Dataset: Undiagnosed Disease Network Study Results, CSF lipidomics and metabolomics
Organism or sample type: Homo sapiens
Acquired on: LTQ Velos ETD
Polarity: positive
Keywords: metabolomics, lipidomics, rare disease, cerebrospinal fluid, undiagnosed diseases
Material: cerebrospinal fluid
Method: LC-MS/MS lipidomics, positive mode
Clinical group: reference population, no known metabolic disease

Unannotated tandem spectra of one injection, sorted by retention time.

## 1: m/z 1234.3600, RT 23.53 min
peaks = [(266.8460, 90), (281.0512, 276), (342.0046, 105), (355.1514, 338), (359.0004, 85), (371.1193, 218), (372.0412, 88), (429.1423, 999), (445.8772, 103), (503.1793, 400), (577.2742, 113), (607.6909, 109), (977.1076, 130), (1046.9827, 130), (1090.8097, 130), (1095.0283, 93), (1130.2731, 94), (1165.3070, 105), (1174.0660, 82), (1184.7863, 250), (1185.4563, 945), (1199.6321, 142)]

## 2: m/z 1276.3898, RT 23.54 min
peaks = [(556.4065, 253), (831.6512, 341), (865.0638, 100), (879.0870, 467), (886.9504, 918), (891.6569, 270), (1031.0833, 510), (1055.7623, 327), (1077.8455, 552), (1093.0811, 565), (1095.0679, 91), (1114.9449, 898), (1124.8392, 219), (1189.2164, 669), (1191.7742, 317), (1197.2736, 174), (1214.9221, 219), (1219.9854, 899), (1223.8217, 879), (1233.5248, 999), (1240.0240, 587), (1258.6719, 134)]

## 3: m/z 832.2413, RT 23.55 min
peaks = [(147.0659, 85), (149.0451, 291), (207.0328, 70), (221.0847, 468), (225.0433, 140), (239.0956, 115), (266.9993, 113), (281.0517, 487), (285.0101, 183), (299.0621, 299), (326.9661, 56), (341.0184, 269), (344.9768, 63), (355.0703, 999), (359.0291, 159), (400.9851, 113), (415.0371, 215), (418.9955, 31), (429.0898, 62)]

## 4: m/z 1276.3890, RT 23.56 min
peaks = [(281.1030, 323), (567.3195, 197), (729.2324, 589), (825.6284, 293), (885.4462, 201), (928.7844, 131), (957.6680, 234), (972.7115, 444), (980.4105, 342), (1062.4305, 146), (1114.2159, 563), (1133.5370, 580), (1188.1807, 926), (1191.8643, 364), (1194.8467, 250), (1199.9401, 444), (1218.6859, 928), (1241.0574, 999), (1249.2198, 283), (1258.1305, 293), (1259.3706, 339), (1263.3121, 943)]

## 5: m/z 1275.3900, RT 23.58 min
peaks = [(682.4221, 108), (684.9322, 105), (900.7899, 101), (992.7057, 172), (1067.0895, 99), (1099.1312, 163), (1112.8060, 178), (1158.2681, 135), (1186.6040, 136), (1190.0497, 279), (1190.9484, 115), (1197.8457, 100), (1215.3250, 247), (1216.9042, 191), (1217.7186, 999), (1218.5228, 109), (1226.1389, 154), (1228.6962, 124), (1232.6505, 147), (1240.2544, 161), (1256.9811, 270), (1258.2094, 304)]

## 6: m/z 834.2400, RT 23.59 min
peaks = [(147.0659, 156), (149.0452, 449), (184.0735, 933), (221.0847, 783), (222.0856, 170), (225.0434, 217), (266.9996, 143), (281.0514, 594), (282.0517, 215), (283.0488, 268), (285.0104, 281), (299.0622, 426), (341.0180, 219), (342.0191, 145), (343.0153, 134), (355.0702, 999), (356.0710, 472), (357.0681, 727), (359.0288, 156), (402.9823, 125), (415.0392, 191), (417.0350, 223)]

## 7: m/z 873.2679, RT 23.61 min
peaks = [(309.3051, 75), (634.6329, 136), (635.6190, 74), (652.6660, 142), (683.0735, 38), (787.5636, 72), (788.5684, 41), (796.1194, 136), (796.7420, 999), (797.7225, 175), (812.9464, 82), (813.7447, 303), (814.6891, 524), (815.7188, 87), (827.5828, 37), (836.7733, 42), (837.5963, 42), (838.6000, 37), (843.2368, 46), (854.7371, 129), (855.7783, 117), (856.9560, 42)]

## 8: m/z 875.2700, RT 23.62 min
peaks = [(257.8281, 128), (529.2216, 115), (542.4584, 271), (556.0509, 159), (593.4229, 126), (601.4627, 222), (702.5042, 121), (712.6979, 185), (713.8071, 214), (721.8764, 159), (780.6844, 124), (789.7462, 115), (795.5917, 648), (798.5808, 381), (799.5684, 273), (815.5821, 999), (816.7340, 835), (823.7268, 156), (839.8505, 154), (856.6196, 396), (857.7431, 873), (858.7874, 108)]

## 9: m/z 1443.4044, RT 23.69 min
peaks = [(341.0583, 76), (355.1420, 411), (356.1304, 237), (357.2278, 80), (371.1082, 42), (429.0070, 394), (430.2647, 214), (431.3265, 54), (445.1996, 119), (503.1889, 259), (504.0933, 93), (505.0928, 142), (578.0991, 77), (725.2742, 55), (875.0947, 61), (1038.1923, 46), (1097.0580, 77), (1185.7361, 102), (1393.1953, 73), (1407.6891, 192), (1408.4011, 564), (1409.2815, 999)]

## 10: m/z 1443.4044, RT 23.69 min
peaks = [(325.0321, 50), (341.1675, 51), (355.0602, 463), (356.0609, 100), (371.1949, 76), (415.0655, 63), (429.1170, 493), (430.1249, 159), (446.1500, 38), (503.1261, 239), (504.1095, 176), (518.8125, 48), (651.1375, 47), (948.3159, 66), (1112.1926, 43), (1390.5469, 70), (1391.3973, 47), (1392.1503, 103), (1400.1593, 52), (1406.3169, 147), (1407.3883, 439), (1408.2386, 999)]

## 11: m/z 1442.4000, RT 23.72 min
peaks = [(324.8893, 112), (341.0473, 202), (355.0159, 579), (371.0962, 283), (415.0737, 39), (429.0850, 742), (445.0820, 117), (503.1370, 314), (575.5526, 43), (577.1909, 92), (651.1180, 40), (725.1951, 62), (798.9358, 36), (947.3273, 47), (1057.5284, 44), (1390.3201, 59), (1391.2430, 56), (1405.0627, 65), (1406.2893, 610), (1407.1865, 999), (1424.7322, 45), (1425.5481, 67)]

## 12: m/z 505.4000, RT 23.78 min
peaks = [(191.2273, 141), (221.1771, 232), (223.1789, 186), (238.9760, 132), (253.1242, 224), (267.2481, 179), (281.0422, 954), (282.0246, 355), (283.0687, 905), (299.1003, 147), (301.1168, 235), (343.0534, 437), (375.2416, 252), (407.3837, 193), (417.0273, 745), (417.9253, 181), (445.2857, 384), (447.2091, 418), (470.5652, 170), (487.4949, 999), (488.4170, 776), (497.1210, 716)]

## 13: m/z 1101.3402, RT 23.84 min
peaks = [(237.0628, 56), (831.2487, 31), (1051.8042, 37), (1052.6271, 177), (1053.2794, 999)]

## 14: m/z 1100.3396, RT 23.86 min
peaks = [(237.1159, 40), (756.5699, 51), (830.2869, 48), (1051.3080, 122), (1052.3398, 999)]

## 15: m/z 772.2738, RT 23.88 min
peaks = [(147.0659, 136), (149.0451, 395), (167.0556, 37), (207.0328, 208), (209.0122, 37), (221.0848, 999), (225.0433, 500), (239.0956, 250), (281.0517, 362), (295.1038, 242), (299.0621, 224), (355.0708, 96), (369.1227, 98), (673.5185, 52), (674.5212, 38)]

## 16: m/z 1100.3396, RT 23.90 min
peaks = [(237.0988, 50), (755.5252, 116), (829.2106, 46), (1049.6227, 34), (1051.1729, 999)]

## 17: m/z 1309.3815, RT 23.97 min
peaks = [(281.1623, 184), (342.1094, 59), (355.2284, 196), (356.1958, 72), (359.0907, 60), (429.1525, 331), (430.1891, 122), (431.0996, 50), (445.1421, 87), (503.3135, 193), (504.2267, 164), (505.2906, 85), (519.3083, 58), (577.2355, 74), (653.2671, 70), (676.4991, 64), (1209.8918, 69), (1222.2108, 69), (1244.8508, 188), (1260.4689, 678), (1261.4739, 999), (1275.3790, 276)]

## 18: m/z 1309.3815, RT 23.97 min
peaks = [(281.1327, 92), (325.0918, 113), (341.0824, 90), (355.1116, 353), (356.0964, 404), (371.2288, 99), (415.1658, 89), (428.3904, 96), (429.1043, 493), (430.1385, 376), (503.1824, 179), (504.1606, 181), (577.0260, 89), (878.7352, 107), (1224.9705, 118), (1244.3376, 82), (1258.9554, 286), (1259.7839, 344), (1260.4626, 999), (1272.8049, 102), (1273.4274, 86), (1274.3597, 230)]

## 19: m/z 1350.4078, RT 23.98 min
peaks = [(355.2855, 177), (370.2766, 373), (892.0653, 118), (943.1148, 403), (1065.1165, 521), (1098.0541, 364), (1114.1807, 379), (1139.0514, 496), (1220.0764, 237), (1232.4340, 437), (1265.3872, 460), (1290.0583, 242), (1292.0187, 226), (1298.2915, 443), (1302.0350, 212), (1303.8550, 545), (1313.9874, 162), (1315.3011, 474), (1320.0498, 999), (1333.1559, 625)]

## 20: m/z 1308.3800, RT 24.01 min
peaks = [(281.2028, 89), (340.9935, 283), (355.1056, 800), (415.0493, 87), (428.9907, 664), (503.1045, 601), (577.0721, 185), (1059.8059, 82), (1086.2260, 62), (1207.1627, 72), (1219.1001, 67), (1219.8584, 107), (1223.7698, 83), (1242.7595, 119), (1248.0846, 58), (1248.8856, 57), (1258.2264, 346), (1259.2499, 999), (1272.0465, 123), (1273.1064, 352), (1273.9631, 60), (1290.9314, 105)]

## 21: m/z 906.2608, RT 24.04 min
peaks = [(147.0659, 151), (149.0451, 419), (167.0557, 41), (207.0326, 138), (221.0848, 720), (225.0432, 359), (239.0954, 198), (266.9995, 156), (281.0517, 554), (285.0103, 249), (295.1037, 51), (299.0620, 288), (326.9654, 58), (341.0183, 871), (344.9770, 61), (355.0704, 999), (359.0291, 539), (400.9850, 182), (415.0371, 184), (418.9950, 46), (429.0896, 326), (475.0055, 57)]

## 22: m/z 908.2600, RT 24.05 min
peaks = [(147.0657, 200), (149.0450, 602), (207.0325, 184), (221.0846, 999), (222.0852, 230), (225.0432, 482), (239.0955, 271), (281.0516, 686), (282.0520, 194), (285.0103, 274), (299.0622, 338), (341.0183, 866), (342.0190, 410), (343.0163, 456), (355.0703, 965), (356.0711, 437), (357.0681, 481), (359.0290, 537), (360.0298, 248), (361.0269, 296), (429.0894, 252), (431.0878, 205)]

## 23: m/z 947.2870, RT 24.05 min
peaks = [(256.9680, 178), (514.7555, 177), (606.2893, 205), (607.4461, 254), (620.5825, 410), (634.5592, 240), (641.5255, 211), (645.7365, 326), (646.7325, 353), (660.5001, 238), (707.6937, 315), (709.5692, 552), (764.8338, 231), (865.4354, 451), (900.7600, 220), (910.9465, 999), (911.7875, 332), (914.8897, 497), (918.8658, 218), (921.3826, 636), (925.4473, 358), (929.4661, 280)]

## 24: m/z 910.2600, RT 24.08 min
peaks = [(147.0657, 287), (149.0450, 758), (221.0846, 999), (222.0849, 357), (223.0804, 474), (225.0430, 408), (239.0945, 259), (281.0516, 557), (282.0517, 300), (283.0487, 387), (299.0625, 281), (341.0183, 577), (342.0189, 436), (343.0164, 875), (344.0175, 262), (355.0701, 653), (356.0708, 597), (357.0686, 974), (358.0688, 300), (359.0320, 394), (360.0296, 346), (361.0270, 577)]

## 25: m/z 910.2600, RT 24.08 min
peaks = [(221.0911, 42), (266.9535, 43), (269.0473, 63), (281.1041, 67), (283.0059, 91), (341.0933, 105), (342.0234, 98), (343.0358, 158), (344.0101, 43), (355.1133, 238), (356.0847, 238), (357.0595, 383), (358.0592, 125), (359.1150, 120), (429.1249, 348), (430.0892, 445), (431.1033, 999), (432.1026, 431), (433.0597, 413), (505.0905, 90), (507.1716, 43), (893.3005, 143)]

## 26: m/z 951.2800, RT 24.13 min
peaks = [(397.0802, 342), (526.8125, 283), (533.3962, 345), (560.3239, 326), (587.3647, 329), (645.6845, 280), (648.5212, 298), (695.7733, 250), (793.7408, 331), (838.8256, 334), (850.3564, 386), (853.7297, 408), (891.3452, 558), (891.9503, 430), (894.7881, 318), (912.1420, 454), (912.8730, 307), (916.0801, 521), (924.8588, 307), (932.8383, 388), (934.0429, 999), (941.9559, 934)]

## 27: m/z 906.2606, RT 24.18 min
peaks = [(147.0659, 131), (149.0451, 364), (167.0558, 38), (207.0327, 125), (221.0847, 707), (225.0433, 326), (239.0956, 185), (266.9995, 146), (281.0517, 505), (285.0103, 220), (295.1022, 36), (299.0621, 324), (326.9664, 53), (341.0185, 829), (344.9773, 46), (355.0705, 999), (359.0293, 486), (400.9849, 193), (415.0374, 194), (418.9955, 39), (429.0894, 302), (475.0062, 46)]

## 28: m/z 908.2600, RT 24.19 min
peaks = [(147.0659, 205), (149.0452, 670), (207.0320, 248), (221.0848, 999), (222.0835, 219), (225.0427, 430), (239.0959, 276), (281.0519, 647), (282.0519, 200), (283.0492, 179), (285.0102, 254), (299.0617, 389), (341.0183, 838), (342.0184, 366), (343.0159, 480), (355.0704, 957), (356.0705, 428), (357.0682, 553), (359.0292, 463), (361.0277, 321), (429.0879, 302), (431.0855, 178)]

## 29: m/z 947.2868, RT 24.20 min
peaks = [(313.3106, 292), (563.3696, 282), (610.7858, 303), (649.5036, 300), (690.7085, 455), (708.3866, 310), (788.4615, 584), (804.2747, 296), (844.6344, 284), (861.9048, 453), (862.6664, 497), (885.3411, 282), (887.1473, 579), (888.2679, 696), (889.6453, 326), (897.6224, 722), (910.8340, 908), (911.7078, 999), (912.5363, 704), (928.9332, 840), (929.6492, 997), (930.6665, 653)]

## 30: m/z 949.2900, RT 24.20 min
peaks = [(530.6606, 167), (555.4265, 164), (601.2174, 208), (611.6152, 227), (635.4056, 210), (643.2378, 204), (651.8645, 276), (727.4861, 187), (765.6816, 205), (830.2119, 175), (867.0613, 230), (878.4247, 261), (888.8987, 999), (889.5280, 214), (890.7801, 493), (892.1444, 161), (905.8908, 176), (912.9645, 358), (913.7557, 221), (930.6918, 215), (931.6006, 523), (932.4208, 456)]

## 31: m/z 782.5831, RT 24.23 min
peaks = [(103.0548, 41), (122.8866, 43), (260.9928, 999), (263.8821, 53), (278.7593, 46), (280.0388, 42), (468.4692, 46), (612.9044, 47), (614.5616, 56), (629.5017, 50), (677.2047, 52)]

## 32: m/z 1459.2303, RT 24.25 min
peaks = [(1161.0842, 58), (1175.0571, 41), (1234.0294, 42), (1234.9609, 147), (1248.0963, 57), (1249.0970, 229), (1262.2113, 32), (1263.1399, 89), (1321.4343, 38), (1322.2970, 115), (1323.0134, 444), (1335.8821, 132), (1337.0078, 999), (1337.8306, 38), (1352.8715, 309), (1409.9373, 70), (1411.0037, 511), (1424.3986, 60), (1425.2527, 196), (1426.8956, 159), (1442.5355, 30), (1443.2164, 91)]

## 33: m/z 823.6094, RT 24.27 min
peaks = [(184.9053, 119), (264.2732, 226), (265.2968, 418), (266.1906, 169), (311.3364, 141), (427.8934, 130), (481.5832, 134), (505.7809, 132), (531.4303, 135), (550.5414, 175), (629.6904, 181), (640.5560, 135), (641.6579, 332), (642.6687, 999), (643.7322, 469), (660.6771, 419), (680.2682, 126), (690.8517, 130), (764.8166, 177), (804.9769, 188), (805.7521, 272), (806.5337, 201)]

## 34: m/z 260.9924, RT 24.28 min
peaks = [(83.0705, 555), (151.0738, 93), (163.0760, 999), (181.1167, 56), (229.1345, 87), (230.9948, 37), (233.0420, 38), (243.1475, 104)]

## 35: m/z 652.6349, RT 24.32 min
peaks = [(301.1708, 82), (337.3693, 291), (338.3982, 118), (367.1432, 352), (368.2943, 340), (379.3202, 210), (381.2504, 100), (384.3211, 115), (462.3595, 132), (470.3473, 97), (492.3273, 82), (592.2916, 179), (594.1213, 137), (595.3430, 255), (596.4342, 86), (625.4276, 102), (634.4431, 684), (635.4754, 999), (637.6003, 118)]

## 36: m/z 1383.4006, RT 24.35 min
peaks = [(281.1751, 87), (340.9997, 94), (355.1322, 446), (356.1060, 211), (415.1060, 82), (429.1478, 432), (430.2285, 263), (431.1717, 354), (445.2322, 60), (503.1404, 323), (504.0453, 128), (505.1448, 102), (577.2985, 89), (617.8578, 64), (789.6545, 55), (1319.1437, 58), (1333.1147, 92), (1334.1040, 229), (1334.8000, 289), (1335.4427, 999), (1348.4342, 92), (1349.4879, 449)]

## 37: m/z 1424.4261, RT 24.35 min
peaks = [(383.3043, 289), (505.3509, 291), (744.2339, 347), (840.0471, 536), (1063.5641, 585), (1072.0708, 377), (1085.1218, 800), (1099.2073, 754), (1141.1307, 429), (1169.5663, 362), (1188.9510, 271), (1249.2024, 516), (1262.9297, 294), (1300.2800, 299), (1337.1815, 999), (1340.7275, 265), (1341.6173, 360), (1363.6434, 334), (1365.4275, 602), (1372.2168, 493), (1407.0659, 527), (1408.2714, 997)]

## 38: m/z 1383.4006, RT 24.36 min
peaks = [(281.0571, 71), (324.9234, 35), (341.1084, 77), (355.0427, 385), (356.0622, 65), (359.1552, 41), (429.0521, 338), (430.1632, 201), (503.1686, 159), (504.1277, 166), (616.5114, 79), (617.5798, 165), (618.6641, 121), (789.5690, 46), (1049.0134, 31), (1066.7372, 32), (1331.9895, 42), (1333.0990, 303), (1334.2397, 999), (1347.6843, 105), (1348.3875, 199), (1364.8746, 41)]

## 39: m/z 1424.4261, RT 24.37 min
peaks = [(597.2046, 243), (601.6109, 200), (605.8451, 251), (723.3878, 202), (772.1106, 233), (834.8649, 226), (1076.3811, 206), (1273.3907, 415), (1276.9825, 203), (1289.4578, 306), (1304.2579, 343), (1334.4681, 250), (1336.0894, 998), (1339.3047, 269), (1353.9066, 318), (1361.0688, 999), (1366.4346, 638), (1380.8282, 358), (1392.9032, 441), (1397.7234, 230), (1406.2856, 251), (1407.2760, 681)]

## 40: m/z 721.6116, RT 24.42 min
peaks = [(217.0761, 106), (351.2467, 298), (469.3134, 899), (470.1924, 51), (603.5293, 999), (604.4829, 60)]

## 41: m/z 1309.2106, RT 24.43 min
peaks = [(1101.1255, 66), (1115.1292, 51), (1188.2622, 52), (1189.1361, 337), (1277.0424, 999), (1277.7983, 32), (1293.1626, 278)]

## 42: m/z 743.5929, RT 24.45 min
peaks = [(159.0631, 7), (221.0192, 8), (239.0299, 26), (491.3123, 173), (492.3158, 33), (625.5315, 17), (626.5357, 6), (743.5947, 999)]

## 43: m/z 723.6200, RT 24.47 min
peaks = [(217.0676, 95), (351.3253, 187), (352.3030, 155), (469.4046, 438), (470.3440, 631), (471.3200, 74), (603.6874, 201), (604.5936, 999), (605.5195, 170)]

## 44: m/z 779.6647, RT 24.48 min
peaks = [(721.0678, 74), (721.6732, 999), (744.6348, 155), (747.6420, 31), (761.6553, 69), (762.6210, 71)]

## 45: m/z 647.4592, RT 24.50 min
peaks = [(147.1174, 11), (189.1645, 10), (291.1155, 9), (347.1785, 52), (348.1815, 8), (385.2305, 19), (403.2411, 16), (441.2932, 149), (442.2968, 35), (479.2736, 5), (591.3987, 38), (592.4022, 13), (647.4608, 999)]

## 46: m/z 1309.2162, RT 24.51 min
peaks = [(1026.1057, 38), (1100.2080, 120), (1114.0649, 122), (1187.4537, 200), (1188.1564, 476), (1202.2924, 43), (1275.5223, 301), (1276.2159, 999), (1291.1544, 99), (1292.2109, 559)]

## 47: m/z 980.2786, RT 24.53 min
peaks = [(147.0660, 227), (149.0452, 592), (167.0557, 59), (207.0328, 184), (221.0848, 843), (225.0434, 443), (239.0956, 217), (266.9997, 154), (281.0518, 999), (285.0103, 242), (295.1042, 51), (299.0623, 574), (324.9867, 47), (326.9666, 117), (341.0186, 855), (344.9771, 135), (355.0707, 794), (359.0294, 515), (400.9856, 172), (415.0377, 413), (429.0898, 227), (475.0049, 74)]

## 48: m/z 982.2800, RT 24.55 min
peaks = [(147.0658, 281), (149.0451, 785), (207.0326, 217), (221.0847, 999), (222.0849, 212), (225.0432, 525), (239.0955, 240), (281.0517, 993), (282.0523, 356), (283.0488, 257), (285.0100, 240), (299.0619, 613), (341.0182, 821), (342.0188, 368), (343.0161, 309), (355.0703, 666), (356.0712, 328), (357.0683, 280), (359.0292, 461), (360.0298, 194), (361.0270, 188), (415.0373, 331)]

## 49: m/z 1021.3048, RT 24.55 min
peaks = [(310.2730, 999), (311.3817, 731), (419.4280, 245), (489.4979, 282), (495.4618, 207), (593.4881, 305), (615.5048, 203), (651.7108, 302), (663.8151, 554), (669.7704, 401), (743.8256, 342), (780.3044, 239), (825.0978, 203), (878.8604, 331), (899.7341, 228), (905.0173, 245), (926.2697, 433), (960.8093, 209), (985.3960, 782), (986.0016, 211), (989.3646, 247), (1002.9621, 776)]

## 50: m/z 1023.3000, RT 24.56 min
peaks = [(229.0912, 281), (238.2066, 152), (373.2866, 146), (386.3068, 431), (548.5038, 228), (560.5057, 346), (744.1818, 306), (744.8290, 350), (766.8088, 145), (769.2408, 318), (805.6907, 330), (818.5137, 182), (938.8433, 237), (963.1120, 999), (963.7723, 304), (965.6661, 930), (977.8231, 595), (978.7119, 375), (986.6923, 172), (988.0824, 443), (994.8600, 817), (1005.8517, 544)]

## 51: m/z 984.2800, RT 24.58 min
peaks = [(147.0660, 342), (149.0450, 974), (221.0848, 999), (222.0849, 352), (223.0812, 392), (225.0434, 539), (239.0953, 296), (281.0518, 802), (282.0521, 438), (283.0483, 579), (299.0618, 485), (301.0588, 346), (341.0187, 634), (342.0194, 430), (343.0160, 603), (355.0702, 509), (356.0711, 371), (357.0680, 554), (359.0296, 401), (360.0296, 290), (361.0275, 427), (417.0351, 294)]

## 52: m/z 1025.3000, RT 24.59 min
peaks = [(221.1194, 123), (431.2674, 158), (446.2377, 128), (505.1206, 166), (541.3289, 145), (663.2335, 195), (739.7048, 342), (789.0641, 234), (840.9489, 108), (879.8916, 113), (909.1824, 213), (934.8935, 144), (935.7508, 100), (951.9620, 184), (961.9665, 121), (966.8068, 382), (967.6693, 342), (993.5559, 178), (995.7040, 147), (997.1517, 122), (1007.5987, 999), (1020.6548, 153)]

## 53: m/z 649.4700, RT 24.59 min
peaks = [(147.1174, 30), (189.1645, 24), (190.1679, 12), (291.1157, 21), (292.1191, 15), (347.1785, 88), (348.1816, 89), (349.1845, 15), (385.2303, 23), (386.2337, 34), (403.2407, 18), (404.2444, 29), (441.2932, 123), (442.2967, 277), (443.2996, 67), (592.4019, 97), (593.4050, 32), (649.4672, 999)]

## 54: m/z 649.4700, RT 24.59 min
peaks = [(385.2662, 58), (386.2592, 90), (441.3790, 466), (442.3339, 999), (443.3175, 227), (592.4615, 331), (593.4402, 129)]

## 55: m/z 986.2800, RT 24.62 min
peaks = [(281.0314, 493), (281.9996, 403), (282.9953, 705), (284.0401, 323), (285.0266, 237), (342.9645, 259), (355.0192, 245), (356.0421, 249), (357.0494, 517), (358.0461, 301), (359.0585, 239), (429.0567, 359), (430.0388, 491), (431.0555, 999), (432.0381, 800), (433.0623, 618), (504.1148, 322), (505.0894, 766), (506.0828, 746), (507.0524, 724), (508.0566, 294), (968.1362, 280)]

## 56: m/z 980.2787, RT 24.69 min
peaks = [(147.0660, 226), (149.0452, 627), (167.0555, 56), (207.0329, 185), (221.0848, 872), (225.0433, 422), (239.0957, 230), (266.9995, 155), (281.0519, 999), (285.0106, 269), (295.1035, 49), (299.0623, 564), (324.9872, 50), (326.9659, 134), (341.0185, 913), (344.9775, 131), (355.0706, 838), (359.0294, 580), (400.9861, 156), (415.0376, 449), (429.0893, 220), (475.0045, 83)]

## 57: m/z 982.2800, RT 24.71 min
peaks = [(147.0658, 384), (149.0450, 739), (207.0331, 230), (221.0847, 999), (222.0847, 206), (225.0433, 515), (239.0959, 214), (281.0515, 906), (282.0519, 246), (283.0481, 291), (285.0097, 228), (299.0627, 602), (341.0182, 805), (342.0196, 255), (343.0154, 305), (355.0705, 667), (356.0721, 379), (357.0685, 284), (359.0293, 471), (361.0274, 223), (415.0360, 240), (417.0346, 227)]

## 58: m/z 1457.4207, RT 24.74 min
peaks = [(324.9799, 52), (341.0916, 58), (342.1966, 37), (343.1523, 75), (355.0446, 209), (356.0397, 96), (429.1390, 218), (430.1368, 74), (431.1271, 37), (503.1703, 81), (504.2500, 45), (505.1679, 70), (801.3558, 41), (1247.0364, 42), (1335.2692, 350), (1351.0223, 250), (1370.1473, 100), (1392.4608, 85), (1408.2216, 332), (1409.3809, 999), (1422.1504, 45), (1423.2894, 326)]

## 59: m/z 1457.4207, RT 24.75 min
peaks = [(340.9763, 90), (344.9177, 125), (355.0794, 600), (356.0409, 153), (429.1010, 541), (430.1600, 303), (503.0859, 341), (504.0644, 83), (519.1737, 75), (577.1017, 64), (578.1520, 73), (799.4023, 98), (1390.3812, 70), (1392.4705, 239), (1394.4844, 67), (1406.1132, 126), (1407.1455, 479), (1408.3140, 999), (1412.8921, 80), (1422.2346, 466), (1422.9572, 68), (1426.3236, 60)]

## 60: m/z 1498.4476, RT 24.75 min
peaks = [(1065.0444, 342), (1186.0906, 274), (1195.2169, 274), (1256.4803, 471), (1313.6979, 78), (1367.0632, 88), (1409.6689, 404), (1410.2709, 361), (1413.2152, 242), (1414.2999, 220), (1421.9465, 594), (1437.6367, 445), (1438.2526, 128), (1439.2020, 999), (1449.1494, 260), (1450.1575, 690), (1451.2313, 460), (1465.8008, 198), (1475.9839, 365), (1479.4193, 841), (1480.0409, 168), (1481.0706, 302)]
